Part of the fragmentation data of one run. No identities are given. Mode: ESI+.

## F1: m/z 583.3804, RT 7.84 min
intense, >25%	583.378
moderate, 5-25%	339.296, 554.374
faint, <5%	145.092, 175.137, 371.247, 389.217, 505.303, 555.372, 563.334

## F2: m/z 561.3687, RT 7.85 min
intense, >25%	525.355, 561.362
moderate, 5-25%	131.076, 145.090, 525.861, 526.356, 558.027, 558.353, 558.678, 559.388

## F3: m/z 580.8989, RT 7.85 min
intense, >25%	87.051, 117.097, 131.076, 145.088, 313.200, 339.291, 389.217, 505.292, 554.377, 579.366

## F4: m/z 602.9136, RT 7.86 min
intense, >25%	175.138, 389.275, 459.257, 491.280, 542.693, 543.013, 543.352, 576.388, 601.363, 601.401

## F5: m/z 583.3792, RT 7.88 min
intense, >25%	583.377
faint, <5%	117.096, 145.091, 331.175, 339.293, 389.218, 505.310, 554.370, 554.874, 563.339

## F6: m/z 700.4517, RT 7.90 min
intense, >25%	700.449
faint, <5%	117.097, 131.077, 175.138, 186.127, 233.174, 371.246, 449.233, 565.325, 671.439

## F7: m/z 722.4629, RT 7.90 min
intense, >25%	722.465
faint, <5%	117.096, 175.137, 186.127, 233.181, 319.139, 377.182, 609.343, 667.393, 719.499

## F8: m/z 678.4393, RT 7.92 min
intense, >25%	678.438
moderate, 5-25%	117.097
faint, <5%	103.044, 131.076, 175.137, 405.210, 637.382, 642.428, 649.441, 676.420

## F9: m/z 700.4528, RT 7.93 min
intense, >25%	700.451
faint, <5%	115.079, 117.096, 157.108, 175.138, 186.130, 233.180, 389.256, 391.194, 671.450

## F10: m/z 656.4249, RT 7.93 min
intense, >25%	656.425
faint, <5%	87.052, 99.087, 115.081, 117.097, 131.075, 157.126, 175.137, 233.179, 620.419

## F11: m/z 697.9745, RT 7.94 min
intense, >25%	117.096, 175.136, 233.180, 313.202, 391.195, 671.448, 681.418, 694.467
moderate, 5-25%	158.079, 694.970

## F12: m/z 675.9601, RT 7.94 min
intense, >25%	103.044, 108.093, 117.097, 131.076, 133.090, 175.137, 233.179, 463.254, 649.438, 672.451

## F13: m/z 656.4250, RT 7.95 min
intense, >25%	656.425
faint, <5%	117.096, 157.126, 175.138, 361.191, 389.252, 419.229, 535.313, 627.418, 651.392

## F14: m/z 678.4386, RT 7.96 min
intense, >25%	678.437
moderate, 5-25%	117.097
faint, <5%	175.136, 313.205, 347.168, 389.255, 405.211, 579.335, 637.379, 649.426

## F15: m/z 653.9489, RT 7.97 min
intense, >25%	103.043, 117.096, 175.138, 233.178, 361.186, 389.260, 419.230, 477.265, 627.433, 651.393

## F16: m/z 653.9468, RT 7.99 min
intense, >25%	117.096, 175.137, 331.209, 361.184, 419.227, 477.266, 535.314, 593.358, 627.419, 650.424

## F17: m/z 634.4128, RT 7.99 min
intense, >25%	634.410
faint, <5%	103.044, 117.096, 175.138, 233.179, 389.251, 433.246, 491.281, 605.403, 607.363

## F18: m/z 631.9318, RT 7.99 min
intense, >25%	103.045, 117.096, 175.137, 186.128, 353.233, 375.200, 433.241, 605.414, 605.905, 629.438

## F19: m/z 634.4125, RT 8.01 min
intense, >25%	634.412
faint, <5%	87.049, 117.096, 175.139, 313.196, 375.200, 433.245, 491.288, 549.324, 607.373

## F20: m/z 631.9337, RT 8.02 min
intense, >25%	103.044, 117.097, 175.137, 233.176, 375.197, 389.248, 433.243, 605.401, 605.903, 628.417

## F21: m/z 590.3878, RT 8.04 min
intense, >25%	554.376, 554.877, 590.383
moderate, 5-25%	117.097, 131.075, 505.327, 533.015, 555.377, 587.430
faint, <5%	447.294

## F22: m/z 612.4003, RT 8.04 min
intense, >25%	612.398
faint, <5%	99.086, 117.096, 175.137, 186.125, 189.120, 279.233, 447.261, 583.398, 583.895

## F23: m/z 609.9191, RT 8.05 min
intense, >25%	108.092, 117.095, 175.138, 279.238, 389.218, 552.041, 563.334, 583.397, 607.393, 608.356

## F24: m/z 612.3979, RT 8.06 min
intense, >25%	612.397
faint, <5%	117.096, 157.124, 175.138, 279.236, 389.216, 505.296, 563.349, 583.391, 583.897

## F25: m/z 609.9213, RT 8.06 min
intense, >25%	117.096, 175.139, 279.237, 389.235, 447.260, 505.301, 548.035, 583.398, 583.899, 607.365

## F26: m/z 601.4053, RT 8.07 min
intense, >25%	337.208
moderate, 5-25%	99.086, 117.095, 319.196, 325.213, 338.211, 355.218, 389.219, 447.256, 505.306

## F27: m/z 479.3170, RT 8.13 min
intense, >25%	165.095, 479.315
moderate, 5-25%	109.108, 149.102, 177.096, 197.087, 251.059, 399.327, 451.357, 477.297

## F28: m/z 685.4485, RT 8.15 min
intense, >25%	685.446
faint, <5%	117.096, 175.139, 313.201, 361.185, 389.254, 419.226, 447.292, 477.269, 651.390

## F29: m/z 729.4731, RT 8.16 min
intense, >25%	729.472
moderate, 5-25%	103.046, 117.097, 175.138
faint, <5%	99.087, 157.110, 186.131, 233.180, 389.253, 681.406

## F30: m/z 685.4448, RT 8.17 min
intense, >25%	685.444
moderate, 5-25%	117.095
faint, <5%	103.045, 175.136, 186.128, 233.177, 389.255, 419.223, 535.317, 593.351

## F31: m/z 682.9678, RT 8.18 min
intense, >25%	103.045, 115.081, 117.095, 157.108, 175.138, 233.180, 389.252, 477.263, 593.342, 679.448

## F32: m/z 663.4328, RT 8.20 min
intense, >25%	663.432
faint, <5%	103.046, 117.096, 175.137, 186.129, 389.251, 433.248, 491.283, 505.337, 549.327

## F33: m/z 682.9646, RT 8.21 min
intense, >25%	117.096, 175.137, 186.130, 233.174, 401.339, 419.221, 477.268, 679.457, 679.962, 680.467

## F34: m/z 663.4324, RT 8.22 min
intense, >25%	663.432
moderate, 5-25%	117.096
faint, <5%	99.087, 175.139, 186.128, 375.203, 389.257, 491.290, 634.434, 661.460

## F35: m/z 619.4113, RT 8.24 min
intense, >25%	583.396, 619.405
moderate, 5-25%	117.097, 131.076, 175.142, 447.298, 540.008, 583.893, 584.403, 616.060

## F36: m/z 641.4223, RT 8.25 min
intense, >25%	641.419
faint, <5%	117.059, 117.096, 175.138, 313.205, 389.220, 389.252, 447.269, 612.425, 621.387

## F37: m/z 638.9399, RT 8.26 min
intense, >25%	117.060, 117.096, 175.137, 233.177, 505.296, 505.335, 563.367, 612.415, 612.920, 636.068

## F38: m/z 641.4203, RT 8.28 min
intense, >25%	641.421
moderate, 5-25%	117.095
faint, <5%	175.137, 389.254, 447.261, 447.298, 505.305, 612.414, 612.915, 621.380

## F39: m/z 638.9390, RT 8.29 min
intense, >25%	117.096, 233.181, 313.202, 389.255, 505.299, 563.339, 581.244, 612.419, 612.916, 636.411

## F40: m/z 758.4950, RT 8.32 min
intense, >25%	758.493
moderate, 5-25%	117.096
faint, <5%	99.087, 103.044, 175.137, 186.130, 389.256, 623.366, 681.406, 739.453

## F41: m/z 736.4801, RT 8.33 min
intense, >25%	736.480
moderate, 5-25%	117.096, 175.137
faint, <5%	186.129, 233.178, 313.202, 389.255, 447.299, 637.372, 695.423

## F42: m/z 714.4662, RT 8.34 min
intense, >25%	714.466
moderate, 5-25%	175.137
faint, <5%	117.096, 157.109, 186.129, 233.178, 313.202, 331.207, 651.396, 709.434

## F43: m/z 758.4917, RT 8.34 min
intense, >25%	758.493
moderate, 5-25%	117.097, 175.137
faint, <5%	99.086, 103.044, 157.108, 157.128, 186.128, 331.217, 505.332

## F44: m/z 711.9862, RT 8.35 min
intense, >25%	103.045, 117.096, 157.108, 175.137, 186.129, 233.177, 361.183, 477.265, 593.356, 709.441

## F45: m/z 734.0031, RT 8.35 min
intense, >25%	99.086, 117.096, 157.108, 157.127, 175.137, 233.179, 389.258, 447.291, 695.426, 730.495

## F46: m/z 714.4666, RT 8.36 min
intense, >25%	714.466
faint, <5%	103.045, 117.097, 157.108, 175.137, 361.187, 419.228, 447.295, 477.268, 709.437

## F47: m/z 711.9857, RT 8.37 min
intense, >25%	117.096, 157.128, 175.136, 186.130, 361.185, 389.257, 419.228, 593.342, 651.403, 709.441

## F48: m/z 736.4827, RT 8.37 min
intense, >25%	736.478
moderate, 5-25%	117.094, 175.137, 447.298
faint, <5%	157.107, 157.125, 233.179, 347.168, 389.252, 637.383

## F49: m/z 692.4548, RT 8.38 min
intense, >25%	692.454
moderate, 5-25%	117.096
faint, <5%	175.139, 375.203, 389.256, 433.244, 491.285, 663.449, 665.412, 689.438

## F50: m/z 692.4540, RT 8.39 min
intense, >25%	692.453
moderate, 5-25%	117.096
faint, <5%	313.202, 375.202, 389.254, 433.242, 447.298, 549.326, 607.369, 665.414

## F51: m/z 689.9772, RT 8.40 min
intense, >25%	103.044, 117.095, 175.137, 186.130, 233.179, 331.213, 433.241, 549.330, 607.372, 663.945

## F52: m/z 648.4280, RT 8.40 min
intense, >25%	612.418, 612.916, 648.426
moderate, 5-25%	117.097, 131.076, 175.139, 613.416, 645.416, 645.462, 645.742

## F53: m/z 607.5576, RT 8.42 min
intense, >25%	369.355, 370.358
moderate, 5-25%	135.122, 149.138, 189.167, 203.182, 205.200, 217.200, 257.230, 285.260

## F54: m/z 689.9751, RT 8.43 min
intense, >25%	115.080, 117.096, 175.137, 233.180, 433.241, 447.296, 491.281, 607.368, 665.408, 686.471

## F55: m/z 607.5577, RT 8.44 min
intense, >25%	369.354, 370.358
moderate, 5-25%	135.123, 149.139, 163.153, 189.168, 203.184, 205.200, 243.214, 285.263

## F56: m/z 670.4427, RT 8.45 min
intense, >25%	670.441
moderate, 5-25%	117.095
faint, <5%	117.060, 175.138, 389.217, 389.252, 447.258, 621.390, 641.440, 641.941

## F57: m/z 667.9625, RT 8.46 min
intense, >25%	117.097, 175.137, 389.216, 505.299, 563.347, 621.381, 641.442, 664.770, 665.100, 665.430

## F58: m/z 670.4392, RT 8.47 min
intense, >25%	670.441
moderate, 5-25%	117.097
faint, <5%	175.137, 389.218, 389.256, 447.277, 505.308, 563.345, 621.388, 641.439

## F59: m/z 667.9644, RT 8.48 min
intense, >25%	117.095, 175.138, 447.261, 641.438, 664.766, 665.102, 665.429
moderate, 5-25%	186.126, 641.934, 664.450

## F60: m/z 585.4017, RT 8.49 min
intense, >25%	89.065, 117.095, 133.095, 157.125, 175.136, 177.117, 313.202, 389.253, 437.234, 447.289

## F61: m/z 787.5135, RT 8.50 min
intense, >25%	787.513
moderate, 5-25%	117.096, 175.137, 447.293
faint, <5%	87.049, 115.080, 157.108, 157.126, 186.128, 739.445

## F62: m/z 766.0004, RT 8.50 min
intense, >25%	766.001
moderate, 5-25%	117.096, 175.138
faint, <5%	108.091, 157.110, 389.255, 405.212, 521.293, 579.332, 695.422

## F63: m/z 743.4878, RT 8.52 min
intense, >25%	743.487
moderate, 5-25%	117.096, 175.138
faint, <5%	157.110, 233.181, 389.253, 419.228, 447.294, 651.396, 709.440

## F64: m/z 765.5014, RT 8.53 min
intense, >25%	765.501
moderate, 5-25%	117.096, 175.138
faint, <5%	157.108, 186.129, 233.177, 389.251, 637.380, 695.418, 753.460

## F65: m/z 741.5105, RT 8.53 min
intense, >25%	103.044, 117.096, 157.126, 175.137, 186.127, 389.253, 447.296, 505.339, 535.310, 593.352

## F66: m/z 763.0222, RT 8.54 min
intense, >25%	103.046, 115.081, 117.096, 175.137, 233.178, 389.252, 463.250, 579.333, 759.514, 760.008

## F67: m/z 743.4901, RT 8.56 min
intense, >25%	743.487
moderate, 5-25%	117.096, 389.252
faint, <5%	157.108, 157.127, 175.138, 419.227, 447.295, 651.394, 709.436

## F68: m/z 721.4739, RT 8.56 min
intense, >25%	721.474
moderate, 5-25%	117.096
faint, <5%	87.050, 103.045, 175.136, 375.201, 389.252, 447.296, 491.289, 665.412

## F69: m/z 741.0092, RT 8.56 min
intense, >25%	99.087, 117.096, 175.138, 186.127, 233.178, 389.254, 447.293, 651.391, 709.429, 737.499

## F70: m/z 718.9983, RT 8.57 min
intense, >25%	108.091, 117.097, 157.108, 157.128, 175.136, 375.204, 389.253, 433.241, 447.298, 665.405

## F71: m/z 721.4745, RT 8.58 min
intense, >25%	721.473
moderate, 5-25%	117.097
faint, <5%	99.086, 103.045, 157.109, 175.136, 186.129, 313.201, 389.254, 433.241

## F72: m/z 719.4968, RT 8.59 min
intense, >25%	117.096, 157.125, 175.138, 186.129, 375.194, 389.254, 433.240, 447.290, 607.363, 665.410

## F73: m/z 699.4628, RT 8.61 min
intense, >25%	699.460
moderate, 5-25%	117.097
faint, <5%	99.085, 175.136, 389.254, 447.262, 505.333, 639.759, 697.425, 697.748

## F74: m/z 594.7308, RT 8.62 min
intense, >25%	117.096, 447.298, 591.386, 591.721, 592.055
moderate, 5-25%	331.220, 389.258, 505.339, 592.386, 592.727

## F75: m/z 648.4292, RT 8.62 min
intense, >25%	612.418, 648.427
moderate, 5-25%	117.096, 313.201, 389.253, 612.918, 613.421, 645.080, 645.412, 645.741

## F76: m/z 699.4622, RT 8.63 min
intense, >25%	699.462
moderate, 5-25%	117.096
faint, <5%	157.107, 175.138, 389.255, 447.263, 505.295, 563.339, 670.465, 679.430

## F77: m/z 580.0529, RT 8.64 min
intense, >25%	87.050, 313.202, 331.212, 447.298, 448.298, 505.334, 576.710, 577.043, 577.383, 577.716

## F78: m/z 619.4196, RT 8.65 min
intense, >25%	117.096, 175.137, 319.228, 331.211, 389.255, 447.293, 505.332, 540.010, 563.378, 597.348

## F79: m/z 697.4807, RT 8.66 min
intense, >25%	117.059, 117.096, 157.108, 175.136, 233.178, 389.217, 389.247, 447.292, 505.298, 621.396

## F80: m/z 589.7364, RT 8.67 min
intense, >25%	117.097, 133.092, 331.213, 389.252, 393.213, 447.298, 505.336, 563.379, 567.341, 587.549

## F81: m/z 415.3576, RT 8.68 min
intense, >25%	151.080
moderate, 5-25%	152.083, 177.095, 191.112
faint, <5%	123.087, 205.125

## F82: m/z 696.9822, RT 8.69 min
intense, >25%	117.096, 157.106, 157.125, 175.136, 389.229, 447.291, 505.295, 670.459, 693.473, 693.973

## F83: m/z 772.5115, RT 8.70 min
intense, >25%	772.508
moderate, 5-25%	117.095, 175.138, 389.253
faint, <5%	103.043, 157.108, 186.129, 215.150, 233.180, 447.294

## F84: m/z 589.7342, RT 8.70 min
intense, >25%	117.096, 313.198, 331.213, 371.237, 389.255, 447.294, 469.291, 505.340, 563.379, 567.334

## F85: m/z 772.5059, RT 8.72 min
intense, >25%	772.508
moderate, 5-25%	117.095, 389.252
faint, <5%	157.107, 175.137, 186.129, 447.293, 477.269, 651.394, 767.476

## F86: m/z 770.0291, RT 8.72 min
intense, >25%	117.096, 157.127, 175.137, 205.110, 233.177, 389.253, 535.314, 651.393, 709.435, 767.480

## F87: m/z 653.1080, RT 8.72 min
intense, >25%	117.097, 133.089, 175.136, 371.244, 389.256, 447.287, 505.337, 595.402, 595.737, 650.417

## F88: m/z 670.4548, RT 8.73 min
intense, >25%	670.455
moderate, 5-25%	117.096, 175.139, 389.253, 447.297, 505.342, 563.379, 610.072, 610.410, 668.069

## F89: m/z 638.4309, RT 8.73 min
intense, >25%	117.097, 133.090, 175.137, 177.117, 389.251, 447.295, 521.333, 563.376, 625.372, 635.411

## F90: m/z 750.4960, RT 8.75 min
intense, >25%	750.495
moderate, 5-25%	175.137, 389.250, 747.484, 747.822
faint, <5%	117.095, 157.108, 186.130, 233.178, 748.156

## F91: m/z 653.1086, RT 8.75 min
intense, >25%	117.095, 133.090, 175.141, 177.117, 233.176, 313.202, 389.258, 447.299, 650.088, 651.402

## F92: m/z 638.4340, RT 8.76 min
intense, >25%	89.064, 117.097, 133.091, 157.126, 175.137, 233.178, 389.255, 447.296, 563.378, 635.409

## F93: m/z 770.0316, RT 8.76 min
intense, >25%	99.086, 117.095, 157.126, 175.139, 233.178, 389.255, 651.391, 709.434, 766.524, 767.013

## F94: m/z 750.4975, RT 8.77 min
intense, >25%	750.496
moderate, 5-25%	175.138, 747.484, 747.824, 748.159, 748.491
faint, <5%	117.095, 433.242, 665.413, 723.450

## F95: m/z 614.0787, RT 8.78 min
intense, >25%	610.734, 611.068, 611.405
moderate, 5-25%	117.096, 175.137, 371.245, 389.248, 447.295, 505.342, 611.738

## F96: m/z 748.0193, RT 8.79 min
intense, >25%	117.097, 175.139, 744.848, 745.185, 745.520, 745.849
moderate, 5-25%	433.245, 505.339, 744.510, 746.184

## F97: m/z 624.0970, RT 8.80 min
intense, >25%	117.096, 447.293, 622.030
moderate, 5-25%	99.085, 133.091, 175.137, 233.178, 389.256, 437.238, 621.416

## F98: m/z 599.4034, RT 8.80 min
intense, >25%	117.096, 389.252, 447.295, 596.061, 596.393, 596.733
moderate, 5-25%	99.086, 505.336, 595.334, 597.061

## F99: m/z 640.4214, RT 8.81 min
intense, >25%	640.421
moderate, 5-25%	117.095, 133.089, 175.138, 389.254, 447.296, 455.276, 505.339, 563.382, 621.419

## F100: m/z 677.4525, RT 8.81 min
intense, >25%	641.440, 677.448
moderate, 5-25%	117.096, 133.089, 175.137, 389.251, 641.936, 642.442, 674.108, 674.447

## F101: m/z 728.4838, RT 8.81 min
intense, >25%	728.482
moderate, 5-25%	117.095
faint, <5%	157.126, 175.137, 186.131, 233.180, 389.256, 447.295, 505.303, 679.428

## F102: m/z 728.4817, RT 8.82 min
intense, >25%	728.484
moderate, 5-25%	117.096, 175.138
faint, <5%	99.085, 157.128, 186.127, 389.250, 447.294, 505.338, 563.338

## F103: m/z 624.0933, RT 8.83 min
intense, >25%	117.097, 389.253, 447.297, 622.032
moderate, 5-25%	175.139, 233.180, 495.282, 505.339, 563.376, 611.365

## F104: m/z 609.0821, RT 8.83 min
intense, >25%	115.080, 117.096, 133.091, 175.138, 371.248, 389.257, 447.297, 505.333, 563.374, 567.334

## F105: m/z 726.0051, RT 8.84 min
intense, >25%	117.096, 157.127, 175.136, 233.180, 389.217, 389.254, 447.262, 447.293, 563.341, 679.428

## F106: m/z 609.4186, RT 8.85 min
intense, >25%	117.097, 175.137, 313.201, 331.212, 371.242, 389.253, 393.213, 447.296, 505.339, 563.376

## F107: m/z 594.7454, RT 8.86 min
intense, >25%	115.080, 117.096, 175.138, 233.179, 349.186, 389.253, 407.229, 447.287, 505.335, 592.381

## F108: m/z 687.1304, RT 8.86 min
intense, >25%	89.066, 117.096, 133.092, 144.082, 157.126, 175.139, 177.117, 629.425, 629.758, 667.428

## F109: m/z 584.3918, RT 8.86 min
intense, >25%	299.143, 581.383, 581.720, 582.053, 582.372
moderate, 5-25%	117.095, 300.148, 389.257, 447.291, 582.869

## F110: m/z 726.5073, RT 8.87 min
intense, >25%	117.061, 117.097, 175.137, 233.177, 447.263, 505.333, 563.374, 699.476, 723.003, 723.464

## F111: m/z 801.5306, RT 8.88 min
intense, >25%	801.530
moderate, 5-25%	117.097, 175.137
faint, <5%	186.129, 233.178, 389.255, 447.292, 505.338, 709.431, 767.484

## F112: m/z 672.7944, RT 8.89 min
intense, >25%	670.459, 670.958
moderate, 5-25%	117.097, 133.090, 175.137, 177.118, 389.251, 447.292, 669.445, 669.948

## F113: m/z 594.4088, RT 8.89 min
intense, >25%	313.202, 349.189, 389.251, 407.231, 447.291, 505.334, 563.378, 581.350, 591.053, 591.384

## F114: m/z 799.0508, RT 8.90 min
intense, >25%	103.044, 117.095, 157.126, 175.137, 186.128, 233.178, 389.252, 505.338, 796.180, 796.522

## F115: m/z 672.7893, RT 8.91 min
intense, >25%	670.454, 670.960
moderate, 5-25%	117.095, 133.092, 175.135, 177.117, 389.256, 505.333, 669.441, 669.952

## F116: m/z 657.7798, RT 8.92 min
intense, >25%	89.066, 99.086, 115.082, 117.097, 133.091, 175.138, 177.117, 233.180, 389.255, 654.760

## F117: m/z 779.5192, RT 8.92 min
intense, >25%	779.518
moderate, 5-25%	117.096, 175.137, 389.252, 447.296
faint, <5%	157.126, 233.178, 433.244, 505.330, 665.411

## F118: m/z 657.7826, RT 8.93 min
intense, >25%	89.064, 115.079, 117.096, 133.091, 157.125, 175.139, 389.252, 447.296, 505.337, 655.437

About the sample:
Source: Mus musculus
MS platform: impact
Run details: method: LC-MS C18 positive ESI, maXis Impact; material: feces; latitude and longitude as deposited: 32.84 N, 117.26 W; infection phase: post; time: day 90 post-infection; treatment: uninfected control; health: healthy; extract: 50% methanol
